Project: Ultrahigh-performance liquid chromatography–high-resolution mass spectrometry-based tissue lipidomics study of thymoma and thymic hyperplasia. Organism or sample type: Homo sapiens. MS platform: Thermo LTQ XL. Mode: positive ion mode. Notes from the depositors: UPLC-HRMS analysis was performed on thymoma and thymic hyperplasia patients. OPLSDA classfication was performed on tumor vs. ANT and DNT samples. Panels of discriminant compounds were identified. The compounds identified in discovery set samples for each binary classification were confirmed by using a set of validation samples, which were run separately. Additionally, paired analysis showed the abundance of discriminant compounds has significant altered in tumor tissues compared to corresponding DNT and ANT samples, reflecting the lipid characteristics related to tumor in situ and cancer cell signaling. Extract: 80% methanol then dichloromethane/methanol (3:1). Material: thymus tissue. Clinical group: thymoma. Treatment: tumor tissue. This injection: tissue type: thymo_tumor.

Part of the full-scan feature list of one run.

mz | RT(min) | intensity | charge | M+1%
918.691 | 14.40 | 3.0e4 | 1 | 45
857.628 | 14.40 | 2.1e4 | 1 | 49
583.612 | 14.40 | 1.6e4 | 1 | 31
639.639 | 14.40 | 1.4e4 | 1 | 45
813.711 | 14.41 | 5.2e4 | - | -
787.645 | 14.41 | 4.8e4 | 1 | 71
787.701 | 14.41 | 4.3e4 | 1 | 58
813.653 | 14.41 | 3.9e4 | 1 | 68
628.600 | 14.41 | 3.9e4 | 1 | 43
668.593 | 14.41 | 3.5e4 | 1 | 35
809.648 | 14.41 | 3.5e4 | 1 | 51
864.679 | 14.41 | 1.2e4 | 1 | 32
602.584 | 14.43 | 1.2e4 | - | -
654.564 | 14.43 | 1.2e4 | 1 | 46
878.697 | 14.45 | 8.3e4 | 1 | 58
504.500 | 14.45 | 1.3e4 | - | -
665.653 | 14.46 | 6.9e4 | 1 | 39
800.659 | 14.46 | 4.9e4 | 1 | 48
692.616 | 14.46 | 3.4e4 | 1 | 39
196.819 | 14.46 | 1.6e4 | - | -
1150.117 | 14.46 | 1.4e4 | 1 | 103
506.519 | 14.48 | 3.9e4 | - | -
1008.017 | 14.48 | 3.7e4 | 1 | 63
672.626 | 14.48 | 2.0e4 | 1 | 39
595.612 | 14.49 | 3.0e4 | 1 | 53
1034.032 | 14.49 | 2.0e4 | - | -
547.554 | 14.52 | 9.8e4 | 1 | 23
698.253 | 14.52 | 4.3e4 | 1 | 57
532.526 | 14.52 | 3.7e4 | 1 | 16
576.580 | 14.52 | 2.2e4 | 1 | 43
506.511 | 14.54 | 8.5e4 | 1 | 12
550.565 | 14.54 | 3.1e4 | 1 | 32
311.013 | 14.54 | 2.7e4 | - | -
1035.036 | 14.54 | 1.5e4 | 1 | 53
196.816 | 14.54 | 1.3e4 | - | -
800.615 | 14.56 | 8.0e4 | 1 | 41
832.661 | 14.56 | 5.2e4 | 1 | 38
680.580 | 14.56 | 4.5e4 | 1 | 32
855.736 | 14.56 | 4.3e4 | 1 | 47
708.611 | 14.56 | 3.8e4 | 1 | 48
902.697 | 14.56 | 3.8e4 | 1 | 48
850.629 | 14.56 | 2.1e4 | 1 | 48
544.455 | 14.56 | 1.8e4 | 1 | 33
777.779 | 14.57 | 6.8e4 | 1 | 43
665.665 | 14.59 | 9.5e4 | 1 | 29
824.613 | 14.59 | 3.5e4 | 1 | 42
792.669 | 14.59 | 3.0e4 | - | -
522.595 | 14.59 | 2.3e4 | - | -
292.300 | 14.59 | 2.2e4 | - | -
639.649 | 14.59 | 2.0e4 | 1 | 36
661.658 | 14.60 | 3.5e4 | 1 | 42
594.591 | 14.60 | 3.1e4 | 1 | 35
706.595 | 14.60 | 1.4e4 | 1 | 49
583.611 | 14.60 | 1.3e4 | 1 | 37
734.627 | 14.60 | 1.3e4 | 1 | 68
196.814 | 14.60 | 1.3e4 | - | -
556.544 | 14.62 | 7.1e4 | - | -
803.794 | 14.62 | 2.3e4 | - | -
557.538 | 14.62 | 1.7e4 | 1 | 47
876.680 | 14.62 | 1.2e4 | 1 | 58
506.527 | 14.64 | 4.8e4 | 1 | 30
806.647 | 14.64 | 1.4e4 | 1 | 38
908.767 | 14.64 | 1.2e4 | 1 | 74
894.692 | 14.65 | 5.8e4 | 1 | 47
766.654 | 14.65 | 5.3e4 | 1 | 39
690.601 | 14.65 | 4.0e4 | 1 | 31
872.634 | 14.65 | 1.9e4 | 1 | 61
592.601 | 14.65 | 1.8e4 | - | -
718.631 | 14.65 | 1.3e4 | 1 | 51
826.630 | 14.65 | 1.1e4 | 1 | 54
237.091 | 14.67 | 1.2e5 | - | -
177.033 | 14.67 | 8.6e4 | - | -
549.570 | 14.67 | 5.2e4 | 1 | 35
268.300 | 14.69 | 1.1e5 | 1 | 13
794.685 | 14.69 | 4.6e4 | 1 | 47
558.559 | 14.69 | 2.7e4 | 1 | 35
572.486 | 14.69 | 1.4e4 | 1 | 39
740.638 | 14.69 | 1.2e4 | - | -
429.404 | 14.70 | 5.1e4 | - | -
820.699 | 14.70 | 2.9e4 | 1 | 39
660.638 | 14.70 | 2.7e4 | - | -
125.107 | 14.70 | 1.6e4 | - | -
830.660 | 14.70 | 1.6e4 | 1 | 55
557.547 | 14.70 | 1.6e4 | - | -
648.627 | 14.72 | 3.4e4 | 1 | 39
666.637 | 14.72 | 1.5e4 | 1 | 46
793.672 | 14.72 | 1.4e4 | - | -
860.268 | 14.72 | 1.4e4 | 1 | 71
950.798 | 14.72 | 1.3e4 | 1 | 72
846.620 | 14.73 | 9.1e4 | 1 | 47
577.601 | 14.73 | 2.7e4 | 1 | 33
801.653 | 14.75 | 1.3e4 | 1 | 53
871.644 | 14.77 | 1.2e4 | 1 | 46
608.596 | 14.78 | 3.4e4 | 1 | 37
823.663 | 14.78 | 2.2e4 | 1 | 40
664.622 | 14.80 | 5.2e4 | 1 | 34
786.599 | 14.80 | 1.4e4 | - | -
776.651 | 14.81 | 6.0e4 | 1 | 43
114.065 | 14.81 | 1.2e4 | - | -
814.668 | 14.81 | 1.2e4 | 1 | 72
904.713 | 14.83 | 6.5e4 | 1 | 43
598.575 | 14.83 | 3.5e4 | 1 | 35
679.669 | 14.83 | 2.5e4 | 1 | 50
812.694 | 14.83 | 2.2e4 | - | -
550.626 | 14.83 | 1.7e4 | 1 | 40
138.054 | 14.83 | 1.6e4 | - | -
196.821 | 14.83 | 1.2e4 | - | -
642.601 | 14.85 | 1.2e5 | 1 | 36
619.525 | 14.85 | 4.4e4 | 1 | 31
681.482 | 14.85 | 2.2e4 | 1 | 17
254.284 | 14.85 | 1.8e4 | - | -
535.554 | 14.85 | 1.6e4 | 1 | 39
834.634 | 14.85 | 1.2e4 | 1 | 50
568.564 | 14.85 | 1.2e4 | - | -
623.643 | 14.86 | 1.8e4 | 1 | 41
694.632 | 14.86 | 1.3e4 | 1 | 59
668.617 | 14.88 | 1.1e5 | 1 | 33
518.528 | 14.88 | 7.2e4 | 1 | 25
123.055 | 14.88 | 6.4e4 | - | -
666.601 | 14.88 | 5.2e4 | 1 | 40
645.540 | 14.88 | 1.8e4 | 1 | 48
920.752 | 14.88 | 1.1e4 | 1 | 49
656.580 | 14.90 | 4.1e4 | 1 | 38
684.612 | 14.90 | 3.7e4 | - | -
824.694 | 14.90 | 1.7e4 | 1 | 69
956.743 | 14.90 | 1.6e4 | 1 | 64
708.510 | 14.91 | 5.8e4 | 1 | 44
680.478 | 14.93 | 4.8e4 | - | -
904.757 | 14.93 | 2.0e4 | 1 | 66
100.111 | 14.93 | 1.2e4 | - | -
430.407 | 14.93 | 1.2e4 | - | -
1136.799 | 14.95 | 2.2e4 | 1 | 82
580.601 | 14.95 | 2.2e4 | 1 | 35
798.680 | 14.96 | 1.3e5 | 1 | 46
956.787 | 14.96 | 1.6e4 | 1 | 72
685.615 | 14.96 | 1.4e4 | - | -
196.816 | 14.96 | 1.3e4 | - | -
860.731 | 14.96 | 1.2e4 | 1 | 64
930.772 | 14.98 | 3.3e4 | 1 | 61
870.692 | 14.99 | 1.2e5 | 1 | 43
920.708 | 14.99 | 5.9e4 | 1 | 51
958.804 | 14.99 | 2.1e4 | 1 | 64
928.756 | 14.99 | 1.5e4 | 1 | 53
902.741 | 14.99 | 1.4e4 | 1 | 61
716.637 | 14.99 | 1.3e4 | - | -
818.660 | 15.01 | 1.6e4 | 1 | 55
803.699 | 15.01 | 1.5e4 | 1 | 42
772.272 | 15.03 | 1.3e5 | 1 | 54
880.713 | 15.03 | 9.5e4 | 1 | 44
630.617 | 15.04 | 1.1e5 | 1 | 37
670.609 | 15.04 | 1.0e5 | 1 | 38
894.691 | 15.04 | 4.4e4 | 1 | 57
649.602 | 15.04 | 1.2e4 | - | -
974.746 | 15.06 | 5.6e4 | 1 | 59
560.574 | 15.06 | 2.9e4 | 1 | 43
686.582 | 15.06 | 1.2e4 | 1 | 48
896.707 | 15.07 | 2.7e4 | 1 | 63
203.927 | 15.07 | 1.1e4 | - | -
837.678 | 15.09 | 5.7e4 | 1 | 43
674.642 | 15.09 | 4.4e4 | 1 | 42
885.660 | 15.09 | 2.9e4 | 1 | 61
816.668 | 15.09 | 2.2e4 | 1 | 23
828.689 | 15.11 | 5.9e4 | 1 | 42
667.669 | 15.11 | 4.8e4 | 1 | 36
682.596 | 15.11 | 3.6e4 | 1 | 42
644.594 | 15.11 | 1.3e4 | - | -
866.695 | 15.11 | 1.2e4 | 1 | 50
240.268 | 15.12 | 1.2e5 | 1 | 9
611.643 | 15.12 | 6.5e4 | 1 | 36
523.554 | 15.12 | 6.3e4 | 1 | 30
708.611 | 15.12 | 4.4e4 | 1 | 45
736.642 | 15.12 | 2.8e4 | 1 | 56
762.658 | 15.12 | 1.6e4 | 1 | 69
710.627 | 15.14 | 2.6e4 | 1 | 53
1038.063 | 15.14 | 2.0e4 | 1 | 66
565.565 | 15.14 | 2.0e4 | 1 | 38
1180.163 | 15.14 | 1.7e4 | 1 | 88
196.820 | 15.14 | 1.6e4 | - | -
592.601 | 15.14 | 1.3e4 | 1 | 37
805.810 | 15.15 | 7.4e4 | 1 | 40
266.284 | 15.15 | 5.3e4 | 1 | 9
734.626 | 15.15 | 2.6e4 | 1 | 44
534.550 | 15.17 | 1.0e5 | 1 | 9
663.674 | 15.17 | 5.6e4 | 1 | 43
1064.080 | 15.17 | 5.5e4 | 1 | 72
575.586 | 15.17 | 2.1e4 | 1 | 37
828.644 | 15.17 | 1.4e4 | 1 | 66
950.798 | 15.17 | 1.1e4 | - | -
802.630 | 15.18 | 4.2e4 | 1 | 43
838.709 | 15.18 | 1.4e4 | 1 | 58
1090.095 | 15.18 | 1.2e4 | 1 | 88
294.315 | 15.18 | 1.2e4 | - | -
938.778 | 15.20 | 1.5e4 | - | -
910.746 | 15.20 | 1.2e4 | - | -
906.257 | 15.22 | 7.3e4 | 1 | 82
584.574 | 15.22 | 1.8e4 | 1 | 39
822.716 | 15.22 | 1.7e4 | 1 | 61
922.723 | 15.22 | 1.4e4 | 1 | 40
795.687 | 15.23 | 1.6e4 | - | -
650.643 | 15.25 | 6.3e4 | 1 | 50
578.596 | 15.25 | 3.4e4 | 1 | 39
665.690 | 15.25 | 2.8e4 | 1 | 51
834.676 | 15.25 | 1.4e4 | 1 | 45
604.612 | 15.25 | 1.4e4 | 1 | 40
786.658 | 15.25 | 1.2e4 | - | -
620.632 | 15.26 | 1.0e5 | 1 | 30
560.574 | 15.30 | 7.1e4 | 1 | 31
817.714 | 15.30 | 4.5e4 | 1 | 49
906.772 | 15.30 | 3.1e4 | - | -
874.650 | 15.30 | 2.2e4 | 1 | 52
585.569 | 15.30 | 1.2e4 | 1 | 41
906.728 | 15.31 | 3.6e4 | 1 | 56
624.627 | 15.31 | 2.8e4 | - | -
904.757 | 15.33 | 3.7e4 | 1 | 65
596.596 | 15.33 | 3.2e4 | 1 | 42
662.642 | 15.33 | 3.0e4 | 1 | 44
862.746 | 15.33 | 2.7e4 | 1 | 52
813.682 | 15.33 | 2.3e4 | - | -
856.714 | 15.35 | 1.2e5 | 1 | 47
829.714 | 15.35 | 1.1e5 | - | -
932.789 | 15.35 | 6.1e4 | 1 | 59
591.580 | 15.35 | 2.0e4 | 1 | 39
907.776 | 15.35 | 2.0e4 | 1 | 67
715.585 | 15.35 | 1.6e4 | 1 | 49
934.804 | 15.36 | 3.6e4 | 1 | 64
930.772 | 15.36 | 3.2e4 | 1 | 60
958.804 | 15.38 | 2.8e4 | 1 | 60
804.681 | 15.38 | 2.6e4 | 1 | 49
681.684 | 15.38 | 2.4e4 | 1 | 34
960.820 | 15.38 | 2.0e4 | 1 | 70
984.775 | 15.39 | 3.8e4 | 1 | 60
565.565 | 15.39 | 2.9e4 | 1 | 31
760.643 | 15.39 | 2.0e4 | - | -
546.559 | 15.39 | 1.4e4 | 1 | 28
942.810 | 15.41 | 9.0e4 | 1 | 54
724.525 | 15.41 | 4.1e4 | 1 | 36
1010.790 | 15.41 | 1.4e4 | 1 | 68
893.717 | 15.41 | 1.2e4 | - | -
918.796 | 15.41 | 1.1e4 | - | -
670.633 | 15.43 | 6.4e4 | 1 | 28
886.747 | 15.43 | 2.9e4 | 1 | 70
647.556 | 15.43 | 2.2e4 | 1 | 41
750.540 | 15.43 | 1.3e4 | 1 | 43
145.169 | 15.44 | 4.8e4 | - | -
221.060 | 15.44 | 3.2e4 | - | -
684.612 | 15.46 | 7.4e4 | 1 | 36
712.643 | 15.46 | 4.7e4 | 1 | 46
912.762 | 15.46 | 3.1e4 | 1 | 84
660.663 | 15.46 | 1.4e4 | 1 | 35
948.738 | 15.48 | 1.5e4 | 1 | 62
941.797 | 15.49 | 2.5e4 | - | -
898.723 | 15.49 | 2.4e4 | 1 | 50
679.706 | 15.51 | 6.4e4 | 1 | 38
608.632 | 15.51 | 2.1e4 | 1 | 33
875.323 | 15.51 | 1.2e4 | 1 | 58
710.628 | 15.53 | 8.6e4 | 1 | 37
872.708 | 15.53 | 4.7e4 | 1 | 46
922.723 | 15.53 | 1.7e4 | 1 | 59
846.692 | 15.53 | 1.7e4 | 1 | 58
850.285 | 15.53 | 1.4e4 | 1 | 52
940.793 | 15.54 | 3.6e4 | - | -
196.818 | 15.54 | 1.2e4 | - | -
1026.784 | 15.57 | 2.1e4 | 1 | 73
676.659 | 15.59 | 2.3e4 | 1 | 47
843.730 | 15.61 | 1.3e5 | 1 | 38
762.659 | 15.61 | 1.2e5 | 1 | 40
790.690 | 15.61 | 6.5e4 | 1 | 40
980.274 | 15.61 | 2.0e4 | 1 | 97
672.625 | 15.61 | 1.4e4 | 1 | 42
744.652 | 15.62 | 1.1e5 | 1 | 36
816.705 | 15.62 | 7.5e4 | 1 | 43
695.701 | 15.62 | 5.7e4 | 1 | 38
680.632 | 15.62 | 2.2e4 | 1 | 41
625.630 | 15.62 | 1.3e4 | - | -
1052.801 | 15.62 | 1.3e4 | - | -
976.769 | 15.62 | 1.2e4 | 1 | 61
196.813 | 15.62 | 1.2e4 | - | -
586.590 | 15.64 | 4.4e4 | 1 | 33
294.279 | 15.64 | 3.1e4 | 1 | 11
1005.796 | 15.64 | 1.7e4 | - | -
1031.813 | 15.64 | 1.2e4 | 1 | 62
665.690 | 15.66 | 1.0e5 | 1 | 32
577.602 | 15.66 | 6.4e4 | 1 | 34
551.586 | 15.66 | 2.5e4 | 1 | 35
725.690 | 15.66 | 2.3e4 | 1 | 48
619.611 | 15.66 | 1.3e4 | 1 | 34
691.705 | 15.66 | 1.2e4 | 1 | 49
639.674 | 15.67 | 3.6e4 | 1 | 40
830.660 | 15.67 | 1.8e4 | 1 | 59
1033.791 | 15.67 | 1.5e4 | 1 | 51
812.674 | 15.67 | 1.3e4 | - | -
864.762 | 15.69 | 2.9e4 | 1 | 53
593.596 | 15.69 | 2.5e4 | 1 | 37
1002.785 | 15.69 | 1.6e4 | 1 | 49
612.605 | 15.69 | 1.2e4 | 1 | 43
814.690 | 15.71 | 1.2e5 | - | -
842.721 | 15.71 | 6.7e4 | - | -
864.705 | 15.72 | 2.5e4 | 1 | 44
895.734 | 15.72 | 1.2e4 | 1 | 66
136.061 | 15.72 | 1.1e4 | - | -
944.825 | 15.74 | 9.0e4 | 1 | 59
724.643 | 15.74 | 1.7e4 | 1 | 47
1059.807 | 15.74 | 1.6e4 | 1 | 62
196.813 | 15.74 | 1.2e4 | - | -
587.584 | 15.74 | 1.2e4 | 1 | 53
436.341 | 15.77 | 5.8e4 | - | -
324.216 | 15.79 | 5.0e4 | - | -
750.658 | 15.79 | 2.9e4 | 1 | 45
778.689 | 15.79 | 2.2e4 | - | -
1012.806 | 15.79 | 1.8e4 | 1 | 58
752.557 | 15.80 | 3.8e4 | 1 | 40
1034.831 | 15.80 | 1.3e4 | - | -
652.658 | 15.80 | 1.1e4 | 1 | 48
117.138 | 15.82 | 5.7e4 | - | -
858.728 | 15.82 | 1.6e4 | 1 | 55
832.713 | 15.82 | 1.5e4 | 1 | 48
437.344 | 15.82 | 1.2e4 | - | -
948.339 | 15.84 | 1.3e4 | 1 | 95
116.143 | 15.85 | 5.5e4 | - | -
800.747 | 15.85 | 1.7e4 | 1 | 52
845.804 | 15.85 | 1.2e4 | 1 | 66
920.767 | 15.87 | 3.0e4 | 1 | 52
868.737 | 15.87 | 2.7e4 | - | -
619.611 | 15.87 | 1.3e4 | - | -
840.706 | 15.89 | 5.8e4 | 1 | 44
976.770 | 15.89 | 1.2e4 | 1 | 59
892.795 | 15.90 | 8.1e4 | 1 | 46
920.825 | 15.90 | 5.9e4 | 1 | 55
866.778 | 15.90 | 1.4e4 | 1 | 69
1002.785 | 15.90 | 1.2e4 | - | -
712.644 | 15.92 | 1.2e5 | 1 | 34
1028.800 | 15.92 | 2.7e4 | 1 | 62
130.158 | 15.92 | 2.6e4 | - | -
593.596 | 15.92 | 2.2e4 | 1 | 54
776.674 | 15.92 | 1.9e4 | 1 | 51
802.689 | 15.92 | 1.3e4 | - | -
946.840 | 15.94 | 3.2e4 | 1 | 50
900.738 | 15.94 | 1.2e4 | 1 | 61
743.616 | 15.94 | 1.2e4 | 1 | 37
636.663 | 15.94 | 1.2e4 | - | -
137.045 | 15.95 | 6.1e4 | - | -
866.721 | 15.95 | 3.8e4 | - | -
1054.817 | 15.95 | 2.4e4 | 1 | 72
769.629 | 15.95 | 2.0e4 | 1 | 45
978.784 | 15.99 | 2.0e4 | 1 | 68
795.645 | 15.99 | 1.6e4 | 1 | 56
815.699 | 16.00 | 1.1e4 | - | -
821.660 | 16.02 | 3.1e4 | 1 | 64
1004.800 | 16.02 | 3.0e4 | 1 | 66
1033.827 | 16.02 | 1.8e4 | - | -
837.634 | 16.02 | 1.4e4 | 1 | 50
918.752 | 16.04 | 6.9e4 | - | -
1061.824 | 16.05 | 1.1e5 | 1 | 56
867.724 | 16.05 | 2.5e4 | - | -
894.809 | 16.05 | 1.6e4 | - | -
1030.816 | 16.07 | 1.9e4 | 1 | 85
678.674 | 16.07 | 1.4e4 | 1 | 40
614.621 | 16.08 | 2.1e4 | 1 | 43
588.605 | 16.08 | 1.8e4 | 1 | 35
1011.805 | 16.08 | 1.2e4 | 1 | 58
892.737 | 16.10 | 6.3e4 | 1 | 54
847.675 | 16.10 | 1.7e4 | 1 | 36
196.809 | 16.10 | 1.2e4 | - | -
919.755 | 16.12 | 4.0e4 | - | -
726.658 | 16.12 | 1.8e4 | 1 | 48
908.746 | 16.13 | 4.2e4 | 1 | 68
1037.822 | 16.13 | 2.1e4 | 1 | 66
752.675 | 16.15 | 7.4e4 | 1 | 49
899.707 | 16.15 | 3.4e4 | 1 | 52
102.533 | 16.15 | 2.9e4 | - | -
915.680 | 16.15 | 1.7e4 | 1 | 65
102.645 | 16.15 | 1.6e4 | - | -
873.691 | 16.15 | 1.4e4 | 1 | 55
828.825 | 16.15 | 1.4e4 | 1 | 67
995.329 | 16.17 | 7.2e4 | 1 | 76
994.328 | 16.17 | 6.9e4 | - | -
783.768 | 16.17 | 5.5e4 | 1 | 52
972.799 | 16.17 | 3.6e4 | 1 | 67
809.784 | 16.17 | 2.0e4 | 1 | 62
776.746 | 16.17 | 1.5e4 | 1 | 66
886.746 | 16.17 | 1.3e4 | 1 | 65
847.715 | 16.20 | 4.6e4 | 1 | 77
778.691 | 16.21 | 1.3e5 | 1 | 40
802.764 | 16.21 | 1.1e5 | 1 | 46
806.722 | 16.21 | 5.3e4 | 1 | 43
847.820 | 16.21 | 4.1e4 | 1 | 59
970.782 | 16.21 | 1.3e4 | - | -
804.706 | 16.23 | 6.9e4 | 1 | 44
103.122 | 16.23 | 4.4e4 | - | -
922.839 | 16.23 | 1.3e4 | 1 | 51
948.856 | 16.23 | 1.2e4 | 1 | 53
1004.801 | 16.25 | 2.4e4 | 1 | 68
833.740 | 16.25 | 1.5e4 | - | -
1030.816 | 16.26 | 2.2e4 | 1 | 78
144.065 | 16.26 | 1.3e4 | - | -
954.785 | 16.26 | 1.2e4 | 1 | 62
856.736 | 16.28 | 3.5e4 | 1 | 52
974.814 | 16.28 | 3.2e4 | 1 | 70
103.130 | 16.28 | 3.0e4 | - | -
882.751 | 16.28 | 2.0e4 | 1 | 68
